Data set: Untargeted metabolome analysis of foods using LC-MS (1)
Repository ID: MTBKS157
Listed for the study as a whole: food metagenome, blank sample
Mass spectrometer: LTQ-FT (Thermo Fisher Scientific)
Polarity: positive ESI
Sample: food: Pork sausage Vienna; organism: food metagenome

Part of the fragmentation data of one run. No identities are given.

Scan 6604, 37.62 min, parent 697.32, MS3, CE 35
270.3531 40
293.8989 13
411.3177 10
587.7424 60
604.2725 34
622.2043 27
646.1710 23
665.4350 100
687.5889 32

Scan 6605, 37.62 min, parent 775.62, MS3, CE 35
700.1453 2
713.0278 19
718.9188 100

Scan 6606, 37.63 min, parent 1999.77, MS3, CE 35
1875.0613 6
1901.4888 15
1904.1096 7
1908.6289 15
1910.3472 14
1912.8706 8
1919.7825 7
1921.1843 32
1934.9504 26
1948.6978 21
1951.4087 100
1960.6453 61
1965.5940 12
1971.1882 23
1975.7722 35
1978.2957 7
1979.3765 17
1980.7051 23
1986.6619 19
1991.5000 37
1994.8279 36
1998.1448 10

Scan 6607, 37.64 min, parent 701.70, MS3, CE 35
226.0660 20
518.2393 14
537.3328 14
553.6749 100
554.3688 40
587.5327 33
649.5942 41
651.5804 62
653.4607 83

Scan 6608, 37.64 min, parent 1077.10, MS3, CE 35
463.1194 33
497.4476 29
624.6193 14
636.9016 25
721.0578 14
770.0079 14
794.0643 54
818.0432 78
872.7106 44
895.1564 51
895.7588 44
933.6356 15
941.5909 47
960.9918 16
970.6295 17
972.3032 14
979.6570 62
993.3381 100
994.0364 16
1003.5050 50
1012.3420 48
1021.6121 15

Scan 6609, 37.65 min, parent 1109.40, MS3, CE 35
340.3861 5
394.6424 6
446.4390 25
479.3956 12
481.9946 14
571.9095 10
794.6511 6
866.3936 16
919.8783 6
928.6783 100
943.7958 61
962.9989 12
993.7910 15
1044.7805 68
1066.7725 39
1076.9775 39
1085.6471 6

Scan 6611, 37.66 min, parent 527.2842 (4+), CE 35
455.5868 4
484.3704 13
514.4197 5
518.8404 13
573.3016 4
583.3975 6
601.4760 5
606.8546 14
625.5335 4
634.0263 4
639.4583 14
640.1420 12
645.4747 100
653.7554 4
659.4566 5
664.9141 6
681.1348 8
745.7327 5
1944.1942 8
1958.5100 9
1964.0647 11
1986.7107 5

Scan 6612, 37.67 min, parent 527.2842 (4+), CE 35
484.3561 8
518.7456 14
583.2980 4
594.7253 4
607.1827 24
633.8325 6
639.7242 19
644.9765 5
645.6248 100
665.1247 14
681.2151 7
745.3661 7
1870.7439 4
1918.0853 5
1925.3131 12
1945.0116 7
1962.0936 5
1972.4719 6
1980.1317 17
1982.7390 96
1983.5930 7
1996.8121 5

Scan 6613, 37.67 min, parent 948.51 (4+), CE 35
808.0671 12
812.6838 21
832.4888 22
930.1979 12
1068.4200 12
1077.2047 59
1109.7041 27
1141.9468 16
1354.8546 14
1815.1930 14
1850.4230 14
1869.6571 23
1876.3646 41
1877.6058 35
1913.7141 18
1930.7775 52
1941.4045 34
1942.8904 16
1950.1531 12
1956.3196 100
1967.9686 44
1983.8650 16

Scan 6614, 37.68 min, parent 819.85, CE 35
585.8726 20
635.2833 56
637.1688 14
641.7866 39
645.6439 50
669.2263 34
694.0227 17
695.4976 31
699.8033 58
712.9718 25
724.9700 76
740.8498 61
744.5864 57
749.5296 24
752.5997 21
769.3698 55
777.0195 29
780.0666 34
780.9706 100
781.6884 17
789.7227 39
790.6369 59

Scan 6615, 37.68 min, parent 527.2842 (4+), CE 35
455.6161 8
460.6632 4
484.6011 13
518.9300 17
545.5699 6
577.7390 4
583.3644 7
595.3490 4
601.4010 8
607.0220 17
607.7885 5
615.9559 5
616.5754 4
633.7668 4
639.8669 46
645.4153 100
646.3947 13
665.2344 4
1979.7903 5
1994.1083 15
1997.6014 17
1998.7714 10

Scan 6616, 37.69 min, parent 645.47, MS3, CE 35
244.1333 8
373.3156 5
374.0305 6
558.3589 10
559.9764 7
562.9384 7
577.4757 23
583.3826 28
589.7343 22
594.6080 17
595.8707 53
601.3096 58
606.9297 67
607.5859 24
614.5070 10
621.9675 7
624.6372 7
625.9024 5
628.3222 7
633.7458 100
634.6870 17
635.5256 9

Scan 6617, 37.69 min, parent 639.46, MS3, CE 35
255.1787 13
282.3284 9
321.4729 5
373.0635 2
390.5193 10
408.1163 18
455.4861 21
496.8522 22
520.5148 7
533.1151 27
551.6628 6
591.2253 4
595.2033 98
596.1795 25
597.1278 26
601.4724 100
607.2556 37
617.8199 6
618.5580 35
621.5767 29
624.9030 24
625.9883 10

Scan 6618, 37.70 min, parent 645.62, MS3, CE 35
244.2801 6
505.2743 4
520.5939 7
540.4591 10
545.6750 21
558.0036 18
559.6752 6
579.2386 3
580.4734 7
583.2184 10
585.6367 5
590.1627 7
595.1799 81
596.0342 13
601.3367 82
602.4384 7
607.3371 42
618.4250 7
619.4609 10
627.7831 15
633.7189 100
634.6315 13

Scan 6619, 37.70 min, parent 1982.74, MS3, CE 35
1771.5361 18
1794.4714 2
1827.5518 2
1866.8811 1
1871.1628 10
1894.5054 2
1897.0422 6
1904.3171 9
1912.9097 9
1918.2068 4
1919.4143 52
1920.3831 5
1923.4363 7
1939.7825 8
1946.5266 14
1948.0828 100
1950.5383 4
1955.2351 14
1959.7537 7
1968.4907 3
1971.4221 6
1979.2532 2

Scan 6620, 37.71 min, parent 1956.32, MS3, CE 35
1663.1003 5
1770.4385 7
1805.5554 2
1829.7361 1
1858.2490 2
1871.2126 2
1874.5527 2
1888.5022 13
1895.9009 6
1910.5496 8
1918.3318 8
1927.4446 1
1930.2590 1
1932.9441 1
1934.1443 100
1945.4817 3
1954.2886 2

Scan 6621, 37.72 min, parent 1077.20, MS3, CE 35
420.4681 17
517.8403 26
550.7712 18
552.0027 18
707.0668 19
721.5968 47
745.8885 17
827.5435 41
895.6188 32
925.4772 29
929.1180 59
943.8430 100
951.7002 45
965.1780 81
972.1064 26
979.1692 79
986.0535 23
988.9385 29
1003.1893 79
1012.4454 34
1045.1973 37
1068.1390 33

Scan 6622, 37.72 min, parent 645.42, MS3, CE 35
373.2430 6
540.4476 5
545.5709 13
557.2963 6
557.9303 10
559.1680 7
563.0815 11
583.5902 10
589.8493 8
595.0991 35
596.0165 15
601.1849 51
602.0445 23
607.1235 100
617.8444 5
618.5893 15
619.3228 5
623.1543 6
625.4996 10
626.6901 6
633.7990 64
634.6121 20

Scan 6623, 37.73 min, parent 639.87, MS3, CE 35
373.6036 17
385.5029 13
399.7917 12
454.8096 13
487.6824 11
552.2045 33
555.9808 10
558.1050 30
572.1227 34
578.5706 35
589.6028 36
591.8956 15
595.2294 75
595.8358 16
601.3436 70
606.8160 7
609.6053 14
614.9250 10
622.4830 9
624.9228 14
628.2087 100
633.5607 13

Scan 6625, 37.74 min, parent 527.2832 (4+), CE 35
484.4991 16
505.3288 7
514.2740 7
518.8962 20
583.3977 13
594.7592 7
607.2095 17
633.9675 7
639.7969 45
645.4349 100
646.2518 21
658.5454 6
665.2205 8
681.1462 7
744.9199 6
1899.4056 13
1929.4543 9
1933.5424 23
1976.4260 10
1980.4940 47
1983.5885 7
1984.4403 46

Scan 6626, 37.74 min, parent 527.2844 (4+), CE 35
460.3524 4
484.2659 4
505.2867 4
514.4448 4
517.0722 4
518.8218 16
583.2049 6
601.2277 4
607.1077 13
633.5098 5
639.7161 32
645.5133 100
658.8574 8
665.0463 7
745.1730 8
1843.0863 4
1895.4799 5
1919.1871 5
1941.3265 16
1955.3048 26
1988.1639 6
1999.2408 4

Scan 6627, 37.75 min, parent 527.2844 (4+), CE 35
455.4538 7
484.4211 18
503.0182 6
505.1697 6
518.9127 33
545.8421 6
583.1898 6
601.2018 7
607.1812 22
618.1996 5
625.6260 5
633.8542 8
639.6879 37
640.6084 12
645.0895 46
645.8019 100
658.5412 6
659.3704 8
665.1638 12
681.1027 6
744.9518 5
1907.6329 25

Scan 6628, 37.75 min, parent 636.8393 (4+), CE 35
546.0827 9
546.8247 6
589.0134 10
669.8755 8
675.8480 16
713.6647 14
730.9890 93
731.6983 43
760.9465 11
761.7436 13
762.7249 9
763.4064 8
768.8569 100
769.7929 14
1021.4139 7
1912.3099 6
1927.1560 8
1928.5018 7
1942.1208 8
1950.1779 10
1973.6862 9
1998.2574 22

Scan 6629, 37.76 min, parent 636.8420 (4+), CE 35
337.4723 4
546.1383 6
578.6473 5
591.5457 4
609.0707 5
675.6230 6
676.2540 8
680.9539 4
713.7287 15
731.1072 97
732.0177 9
761.2339 11
763.1047 5
768.8486 100
963.8008 8
964.5844 5
1824.5105 6
1963.4520 23
1975.9757 21
1983.7782 8
1991.5632 7
1999.6151 10

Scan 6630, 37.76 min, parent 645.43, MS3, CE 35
320.8416 11
374.3000 16
464.1759 15
497.7079 10
547.1066 18
556.2036 10
557.9991 23
558.6475 14
563.3112 10
578.1542 15
583.1437 10
589.2083 10
589.8159 12
594.5828 17
595.6325 45
601.2174 79
602.0884 27
607.1671 69
617.1817 20
618.3301 19
633.6676 100
634.3405 65

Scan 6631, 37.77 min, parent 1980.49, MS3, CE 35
1326.5071 3
1735.7539 4
1825.9368 10
1886.6897 9
1902.5601 7
1903.7078 10
1905.9397 5
1912.8645 3
1920.7371 23
1928.3098 10
1938.8237 18
1939.5977 12
1946.2546 3
1947.4568 5
1949.0144 6
1951.6667 4
1953.0803 44
1955.4683 100
1963.8894 27
1964.5383 30
1966.1741 3
1969.3301 28

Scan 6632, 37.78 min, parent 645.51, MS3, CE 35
467.0721 5
533.6290 5
537.9783 15
558.2602 14
562.8525 5
566.2551 7
571.4854 10
583.4336 12
585.8417 13
586.6400 8
590.2006 8
595.2756 68
599.3071 6
601.2455 100
602.0374 21
607.0867 83
618.4061 9
619.6312 5
624.6954 10
627.6640 18
633.6396 74
634.3812 29

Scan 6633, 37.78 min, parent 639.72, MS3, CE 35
429.1465 8
430.2260 8
469.2703 7
472.9008 21
477.5165 17
499.9051 27
501.8162 7
502.5667 11
558.3679 47
568.4078 9
571.6477 17
586.0757 15
595.0446 36
595.6474 20
597.7496 24
601.2762 100
604.8217 31
610.2200 38
616.4346 40
624.3519 13
627.7556 47
630.2630 22

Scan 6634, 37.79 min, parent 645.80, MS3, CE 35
444.9218 9
463.7501 12
545.4532 10
558.2294 10
569.4952 18
577.5357 19
578.5563 35
580.4489 9
589.7580 30
594.6957 46
595.4009 41
596.0529 17
601.2728 100
602.4489 9
603.0581 9
606.6780 18
607.8759 41
615.7327 9
618.3547 29
633.5813 79
634.3655 40
635.0157 15

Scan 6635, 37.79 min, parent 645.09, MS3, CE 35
373.7191 9
537.7919 8
539.5280 11
545.3561 10
556.1074 8
558.3527 10
559.9980 10
577.0599 6
583.1097 13
586.3886 7
589.3619 24
594.3411 16
595.1489 16
595.8777 19
601.4995 71
606.7852 29
607.5776 7
614.4822 14
625.8453 8
628.1584 37
633.6967 100
634.4714 14

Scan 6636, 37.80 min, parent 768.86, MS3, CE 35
544.6161 6
578.6305 10
634.8869 7
636.2924 13
638.2901 6
652.4175 10
668.6703 6
670.1448 8
676.1262 16
680.7648 27
698.7258 8
702.2161 9
704.1841 8
707.7872 54
708.6036 12
713.9073 100
719.6177 7
720.2242 7
720.9527 5
731.2800 24
736.6856 6
739.0729 10

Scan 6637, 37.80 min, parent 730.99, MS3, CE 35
460.9758 9
487.3828 7
544.6801 5
560.6821 6
578.5424 15
579.2044 15
600.7620 7
606.1492 8
635.7725 5
642.9814 59
643.6980 6
656.6188 5
661.5143 7
663.9164 9
666.6027 14
667.4248 6
669.5541 23
670.1943 57
671.0414 15
675.9678 100
676.6298 19
715.6359 8

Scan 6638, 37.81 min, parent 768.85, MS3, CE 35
486.9052 6
553.8755 7
578.5391 5
626.0584 8
636.4349 17
668.5056 7
670.0760 26
674.3224 8
676.3931 13
680.8528 40
693.4646 5
698.1843 7
704.6201 17
707.5751 100
708.1931 43
713.5836 93
714.2632 53
720.7264 4
725.2336 8
730.9182 48
736.4324 8
740.5432 4

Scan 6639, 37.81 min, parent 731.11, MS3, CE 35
427.4697 4
461.1132 5
473.1673 7
487.4822 5
495.9393 5
553.6179 5
578.4989 16
613.8085 18
637.2535 10
638.4914 6
643.4406 14
644.0776 10
661.1566 7
664.3408 11
666.6320 11
669.1927 5
669.9911 43
670.9356 14
676.1402 100
678.1046 7
698.5641 11
719.2033 5

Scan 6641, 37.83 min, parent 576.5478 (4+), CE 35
524.2532 6
531.0461 4
540.3370 5
544.2856 6
546.3558 9
548.6421 100
670.0746 6
675.0666 8
676.1072 10
680.4786 5
681.3375 4
693.5154 11
698.7580 34
713.8433 7
731.1495 34
750.4532 5
915.3235 4
956.1193 5
1927.0701 9
1960.7610 6
1966.5852 19
1974.1075 6

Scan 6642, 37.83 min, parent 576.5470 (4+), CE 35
502.9497 4
524.3635 7
540.3061 4
544.1758 6
546.2773 13
548.5997 100
637.8929 4
668.4972 4
669.8154 8
675.0092 4
676.0541 9
680.8099 8
693.6372 7
698.7811 43
713.5287 9
730.9608 24
731.6376 8
956.6169 5
1897.1576 8
1947.8939 9
1956.1365 24
1994.1663 12

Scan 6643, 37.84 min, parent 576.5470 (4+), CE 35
531.0092 8
540.1940 5
546.1395 8
548.7402 100
565.5119 7
636.0290 6
668.7123 6
669.7593 6
675.9183 6
698.6782 28
699.3251 9
713.8384 5
730.7578 15
731.3884 29
1864.4908 7
1938.3112 11
1942.0135 5
1966.6007 6
1968.0725 27
1971.2701 10
1976.3318 9
1999.7185 7

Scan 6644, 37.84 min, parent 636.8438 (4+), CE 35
546.2752 7
554.1736 5
576.4584 5
578.6168 5
609.0775 7
626.0971 6
669.8001 4
675.6556 9
708.0411 6
713.6219 4
730.9449 55
731.6052 25
761.3596 10
768.8119 100
818.7733 10
1125.4883 8
1817.6620 5
1835.0072 10
1940.7213 28
1963.6014 9
1976.2855 10
1989.8048 23

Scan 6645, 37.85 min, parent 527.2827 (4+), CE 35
455.5626 6
480.2305 6
484.4693 11
514.3344 6
519.0737 13
583.2202 7
607.2739 14
616.2623 6
639.8345 23
645.3071 45
646.1014 26
658.6868 6
745.3532 6
1923.0170 46
1925.9753 8
1939.6285 23
1942.4929 16
1954.6088 19
1957.2247 21
1975.5862 100
1986.3542 11
1994.6569 35

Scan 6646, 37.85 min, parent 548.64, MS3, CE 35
265.1614 19
280.4169 12
338.0504 31
403.4891 26
424.7864 11
427.6028 10
440.4099 19
450.4008 9
458.0637 18
460.9445 59
479.5566 15
482.8268 24
500.3014 19
501.9552 24
502.6480 100
503.8993 28
507.1530 47
508.0759 29
512.6638 37
520.5924 14
536.0891 24
537.2018 66

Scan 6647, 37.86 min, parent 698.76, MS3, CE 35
446.2887 8
494.5599 3
495.8176 10
544.2282 2
558.5684 9
578.9850 14
579.8809 4
600.9962 34
610.5513 10
623.3576 6
625.9229 38
626.8929 11
634.7292 49
635.9195 26
637.7647 100
642.0829 13
643.7762 19
683.4257 14
686.3735 26
687.7281 25

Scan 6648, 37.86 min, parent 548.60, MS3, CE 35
239.9986 9
259.1698 8
337.9682 15
345.9130 6
380.9460 21
403.5089 20
427.4119 23
440.0442 20
481.7151 9
485.1656 23
487.5178 14
495.9523 24
496.5634 9
500.6026 27
503.0744 100
506.9708 30
508.4768 8
518.3945 12
519.1609 9
535.5765 20
537.1653 56
540.2714 14

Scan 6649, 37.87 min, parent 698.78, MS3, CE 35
231.1727 3
311.2531 5
495.8699 11
546.3651 8
553.3860 6
566.2968 2
570.0546 8
571.2491 5
576.8322 29
577.5479 3
578.2784 3
579.0019 17
602.5516 7
609.1806 3
625.9818 41
628.0287 8
632.1523 30
634.4136 24
637.6078 39
643.7537 100
676.6445 9
687.2892 11

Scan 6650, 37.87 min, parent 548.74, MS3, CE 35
169.0809 14
232.0214 8
241.1505 10
337.7952 14
369.3013 16
393.0391 9
404.7088 12
427.2482 45
461.7896 10
482.1431 16
484.3568 23
485.3420 41
486.9903 24
498.2743 21
502.7219 100
507.0765 43
511.9733 12
514.9993 36
519.4199 13
530.7543 31
534.0761 27
537.7314 28

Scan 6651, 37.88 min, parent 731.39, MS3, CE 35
211.1155 2
428.4134 2
555.2185 6
578.5639 25
643.2156 17
658.2597 20
667.7098 4
669.8519 17
670.7393 54
671.8158 7
676.1375 100
676.7647 37
678.8749 4
681.6019 23
684.9866 25
686.4086 5
692.2492 3
702.4750 26

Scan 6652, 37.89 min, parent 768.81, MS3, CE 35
264.1339 11
492.7899 20
540.0229 20
668.6293 4
669.6954 17
674.4818 9
676.4827 13
680.5218 36
704.2054 25
707.8369 62
713.5183 85
714.3255 77
717.5712 11
720.0193 30
727.2023 25
731.2853 100
731.9654 14
750.1722 18
756.8366 27

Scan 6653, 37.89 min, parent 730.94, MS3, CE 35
210.4780 16
437.2527 9
554.1666 19
621.9904 4
636.6940 25
643.4368 24
670.0928 100
670.7883 9
674.3539 16
676.1130 94
682.0328 12
710.9158 3

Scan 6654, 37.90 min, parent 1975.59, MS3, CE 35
1752.8293 10
1760.6384 7
1786.6445 13
1808.1743 8
1829.9592 9
1833.2097 7
1834.7278 12
1851.3367 8
1872.7563 33
1888.2073 11
1899.2205 7
1900.4438 40
1903.6816 35
1909.8242 6
1914.0369 59
1923.8435 32
1932.6416 11
1935.3203 20
1951.1926 13
1966.4062 100
1971.0769 28
1972.3728 7

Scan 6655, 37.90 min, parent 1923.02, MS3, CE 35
1612.3984 5
1738.6638 5
1753.0676 3
1755.4148 7
1772.1597 25
1777.2605 8
1805.1782 33
1806.0742 7
1833.0898 9
1844.2473 12
1845.1843 6
1850.7244 14
1856.0471 6
1857.4814 51
1871.9277 38
1872.7969 5
1891.0732 4
1895.9768 68
1903.0706 100
1915.6450 11
1918.6528 5
1920.4409 7

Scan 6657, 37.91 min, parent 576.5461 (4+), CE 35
524.3238 8
531.1066 5
544.0283 6
546.1898 11
548.7083 100
565.1486 7
636.1828 6
643.0735 6
668.8732 6
674.8458 6
675.9824 6
680.9689 6
698.5390 29
699.3867 19
713.7939 5
731.0963 29
731.8616 8
818.8671 5
956.2917 5
1936.0896 6
1966.5641 6
1983.6373 6

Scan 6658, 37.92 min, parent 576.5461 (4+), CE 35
535.5268 7
546.2169 16
548.7343 100
568.1259 8
668.7482 6
675.3055 8
675.9364 9
680.9266 6
693.6603 5
698.8422 33
731.1783 19
1805.4706 6
1923.4084 5
1929.1144 12
1938.5355 9
1954.7413 20
1968.8368 42
1970.2589 10
1973.4413 20
1978.4069 36
1983.5673 17
1989.3210 22

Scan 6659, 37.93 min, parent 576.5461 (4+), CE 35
524.4338 8
531.2757 9
535.7706 9
544.0364 7
546.4086 16
548.0860 13
548.7000 100
565.3410 8
636.2311 9
668.8754 8
669.7341 8
676.0119 9
680.8198 16
693.0268 9
698.6262 34
699.2941 11
713.9515 8
731.1172 50
1814.2902 14
1906.1453 12
1931.9543 7
1958.5592 50

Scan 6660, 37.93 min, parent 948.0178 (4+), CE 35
812.7269 6
832.3289 5
874.2990 4
1076.5491 4
1077.2747 37
1078.4429 4
1109.6177 5
1141.6035 8
1142.2994 5
1252.8765 3
1834.2913 5
1867.6691 10
1913.1185 6
1943.0116 100
1944.0568 4
1949.8175 12
1950.8085 3
1970.0320 4
1987.8342 6
1993.3075 7
1997.6002 11
1999.5691 13

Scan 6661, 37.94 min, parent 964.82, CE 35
486.4415 15
548.1702 17
624.1014 25
654.4158 14
667.6620 20
767.2249 22
784.8975 21
815.2858 26
822.6138 18
832.4073 22
865.2908 100
866.0723 34
868.5253 26
887.3339 23
890.9703 31
903.6547 16
907.5544 24
910.6898 72
915.3893 53
943.1940 20
944.7676 42
948.5963 19

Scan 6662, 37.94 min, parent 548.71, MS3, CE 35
169.1111 22
213.0824 34
240.1863 8
264.7728 7
298.3365 19
330.3864 10
337.7250 51
338.5052 12
399.2368 9
403.4904 35
427.2462 11
428.3256 49
429.6238 16
434.6384 18
460.9637 30
481.3134 8
488.7886 12
491.1586 70
502.4600 100
504.5715 29
508.0100 25
519.3146 24

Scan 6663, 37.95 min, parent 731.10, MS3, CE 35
428.1851 10
538.4705 12
542.7536 9
578.4465 4
643.0716 32
670.1284 14
670.8173 5
675.8267 100
676.5972 5
682.5199 11
719.2449 47

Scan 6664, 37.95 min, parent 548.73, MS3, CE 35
156.8643 22
168.8635 13
298.1516 15
329.2909 18
358.1386 19
387.4150 23
391.2681 18
404.0176 29
502.7789 25
518.2849 35
539.9845 100

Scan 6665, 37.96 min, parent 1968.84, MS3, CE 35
557.9229 8
1627.9602 15
1690.8057 18
1787.7144 10
1821.6663 51
1865.2795 58
1886.0449 11
1890.7349 7
1891.5042 20
1897.7451 16
1908.3176 13
1913.8501 100
1916.2324 52
1918.9678 10
1928.3135 9
1930.7983 44
1933.7908 8
1936.6687 10
1938.3369 30
1951.9927 12
1961.9573 18
1965.0420 17

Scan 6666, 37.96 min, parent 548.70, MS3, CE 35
169.4053 24
170.1684 21
339.4167 45
353.3762 11
380.6060 10
455.3778 39
491.3918 100
518.8005 5
533.6669 26
541.0226 10

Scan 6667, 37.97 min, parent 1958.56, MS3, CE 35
959.7320 3
1687.7407 20
1754.9878 3
1778.5669 6
1816.2991 65
1825.8867 4
1842.7368 31
1852.7109 8
1854.4463 23
1855.1172 28
1866.2620 4
1895.2817 8
1904.6860 10
1909.9976 7
1916.9629 5
1937.6440 15
1940.9358 14
1946.3354 35
1947.9348 100
1953.3872 19
1954.7715 8
1956.7664 66

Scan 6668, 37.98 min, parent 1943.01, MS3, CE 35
1596.4312 2
1761.5608 1
1784.1526 7
1837.6941 1
1839.8743 3
1842.7410 2
1849.3022 29
1855.3159 3
1865.6863 4
1884.0383 100
1900.4280 1
1901.9299 4
1903.2864 2
1904.2576 3
1909.4998 9
1913.7507 3
1919.0723 20
1927.1755 4
1929.8738 3
1935.2493 5
1937.4917 20
1940.9844 3

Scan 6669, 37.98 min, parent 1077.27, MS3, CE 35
446.3386 7
479.2718 6
600.1698 6
672.5484 16
685.5575 7
721.2637 29
750.6998 12
794.6271 15
797.9011 9
929.1154 12
943.7875 35
956.5350 5
969.8984 19
979.2155 21
983.8538 17
993.8176 11
1012.3781 71
1013.8090 15
1026.3617 8
1035.4624 19
1045.1650 100
1065.0317 12

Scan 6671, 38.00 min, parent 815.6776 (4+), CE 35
774.6750 25
776.9335 19
778.6588 45
782.9962 22
787.4200 18
801.7790 18
896.6843 15
920.8572 23
952.4160 14
958.9297 100
1014.1467 23
1833.9900 20
1932.5804 22
1938.0198 18
1951.5624 24
1953.0760 68
1959.9036 41
1972.4408 12
1978.5927 75
1992.4144 64
1996.3513 29
1999.8029 27
